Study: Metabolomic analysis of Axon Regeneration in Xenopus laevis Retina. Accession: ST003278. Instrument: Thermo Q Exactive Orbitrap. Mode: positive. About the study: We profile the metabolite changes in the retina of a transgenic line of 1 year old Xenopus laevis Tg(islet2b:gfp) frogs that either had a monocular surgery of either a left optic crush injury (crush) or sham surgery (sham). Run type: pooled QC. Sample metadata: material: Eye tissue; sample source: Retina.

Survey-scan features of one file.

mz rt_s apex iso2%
115.123 11 1.1e5 -
90.092 11 1.1e5 -
659.352 11 1.1e5 -
543.248 11 1.1e5 -
289.141 11 1.1e5 -
259.151 11 1.0e5 -
507.328 11 1.0e5 -
280.087 11 1.0e5 -
509.287 11 1.0e5 -
329.193 11 1.0e5 -
111.092 11 9.8e4 -
439.221 11 9.8e4 -
81.988 11 9.6e4 -
97.076 11 9.3e4 -
630.268 11 9.0e4 -
685.391 11 9.0e4 -
355.281 11 8.9e4 -
315.177 11 8.9e4 -
388.090 11 8.9e4 -
285.327 11 8.7e4 -
425.287 11 8.7e4 -
372.095 11 8.7e4 -
330.315 11 8.5e4 -
719.352 11 8.3e4 -
669.417 11 8.3e4 -
529.271 11 8.1e4 -
551.252 11 8.0e4 -
786.475 11 7.9e4 -
497.235 11 7.8e4 -
595.380 11 7.4e4 -
703.379 11 7.3e4 -
373.219 11 7.2e4 -
347.182 11 7.1e4 -
528.277 11 7.1e4 -
99.092 11 7.1e4 -
347.313 11 7.0e4 -
338.166 11 6.9e4 -
302.284 11 6.8e4 -
372.259 12 1.9e5 -
416.285 12 1.2e5 -
506.324 12 1.2e5 -
550.350 12 8.5e4 -
560.415 12 7.3e4 -
408.244 12 6.8e4 -
472.363 14 1.3e5 -
251.185 15 3.8e5 -
127.123 15 3.0e5 -
301.075 15 3.0e5 -
350.166 15 1.7e5 -
277.077 15 1.5e5 -
278.067 15 1.1e5 -
174.185 15 7.9e4 -
250.201 15 7.9e4 -
215.125 21 4.9e5 -
251.185 21 3.4e5 -
127.123 21 2.4e5 -
278.067 21 1.0e5 -
174.185 21 8.9e4 -
255.156 21 8.5e4 -
337.146 22 4.8e5 -
240.180 22 2.7e5 -
350.166 22 1.9e5 -
318.279 22 1.4e5 -
322.135 22 1.2e5 -
350.326 22 1.1e5 -
301.329 22 1.0e5 -
322.295 22 6.9e4 -
296.243 23 3.8e5 -
284.339 23 9.1e4 -
217.078 23 8.5e4 -
336.310 23 8.4e4 -
347.130 23 7.4e4 -
139.123 30 1.3e6 -
146.118 30 1.3e6 -
167.154 30 9.6e5 -
146.980 30 8.8e5 -
271.152 30 7.8e5 -
195.123 30 6.9e5 -
291.217 30 6.5e5 -
309.227 30 5.2e5 -
332.212 30 4.8e5 -
233.079 30 4.7e5 -
239.149 30 4.5e5 -
155.154 30 4.3e5 -
245.136 30 4.3e5 -
141.139 30 3.7e5 -
141.102 30 3.3e5 -
90.977 30 3.3e5 -
116.107 30 3.1e5 -
284.321 30 2.8e5 -
158.154 30 2.7e5 -
153.139 30 2.7e5 -
197.209 30 2.6e5 -
91.055 30 2.4e5 -
144.138 30 2.3e5 -
172.170 30 2.1e5 -
172.980 30 1.8e5 -
272.295 30 1.8e5 -
283.175 30 1.7e5 -
280.300 30 1.6e5 -
200.201 30 1.5e5 -
129.139 30 1.4e5 -
178.123 30 1.2e5 -
284.316 30 1.1e5 -
303.178 30 8.5e4 -
210.134 30 7.8e4 -
830.502 30 7.8e4 -
131.064 30 7.5e4 -
441.219 30 7.3e4 -
131.163 30 7.3e4 -
181.170 30 7.1e4 -
209.201 30 7.1e4 -
206.102 30 7.0e4 -
278.067 31 5.3e5 -
321.131 31 4.5e5 -
234.205 31 2.2e5 -
385.292 31 1.3e5 -
340.357 31 7.4e4 -
284.324 32 2.9e5 -
422.383 32 9.7e4 -
608.384 32 8.1e4 -
375.162 32 7.4e4 -
347.183 36 1.4e6 -
497.235 36 1.4e6 -
551.253 36 1.4e6 -
295.079 36 1.4e6 -
590.426 36 1.4e6 -
460.276 36 1.4e6 -
141.102 36 1.4e6 -
228.232 36 1.4e6 -
373.219 36 1.4e6 -
272.295 36 1.4e6 -
254.284 36 1.4e6 -
678.478 36 1.3e6 -
434.266 36 1.3e6 -
506.324 36 1.3e6 -
507.329 36 1.3e6 -
259.115 36 1.3e6 -
153.139 36 1.3e6 -
465.261 36 1.3e6 -
719.353 36 1.3e6 -
347.131 36 1.3e6 -
374.341 36 1.3e6 -
231.120 36 1.2e6 -
84.064 36 1.2e6 -
186.185 36 1.2e6 -
146.019 36 1.2e6 -
669.418 36 1.2e6 -
158.154 36 1.2e6 -
291.216 36 1.2e6 -
752.515 36 1.2e6 -
339.129 36 1.2e6 -
551.355 36 1.2e6 -
148.993 36 1.1e6 -
116.107 36 1.1e6 -
71.082 36 1.1e6 -
463.302 36 1.1e6 -
541.262 36 1.1e6 -
347.167 36 1.1e6 -
366.285 36 1.1e6 -
742.450 36 1.1e6 50
329.172 36 1.1e6 -
90.092 36 1.1e6 -
579.161 36 1.1e6 -
280.300 36 1.1e6 -
407.050 36 1.1e6 -
416.285 36 1.0e6 -
567.329 36 1.0e6 -
285.290 36 1.0e6 -
299.306 36 1.0e6 -
132.102 36 1.0e6 -
266.196 36 1.0e6 -
322.295 36 1.0e6 -
502.373 36 1.0e6 -
242.248 36 1.0e6 -
400.305 36 1.0e6 -
403.193 36 1.0e6 -
525.288 36 1.0e6 -
786.476 36 1.0e6 -
317.049 36 1.0e6 -
118.087 36 1.0e6 -
462.297 36 1.0e6 -
408.245 36 9.9e5 -
457.277 36 9.9e5 -
336.310 36 9.8e5 -
630.268 36 9.8e5 -
144.138 36 9.8e5 -
271.274 36 9.7e5 -
611.356 36 9.7e5 -
155.118 36 9.7e5 -
121.016 36 9.3e5 -
392.213 36 9.2e5 -
595.381 36 9.1e5 -
385.292 36 9.1e5 -
317.193 36 9.0e5 -
516.389 36 9.0e5 -
270.243 36 9.0e5 -
703.379 36 9.0e5 -
229.141 36 8.9e5 -
115.123 36 8.8e5 -
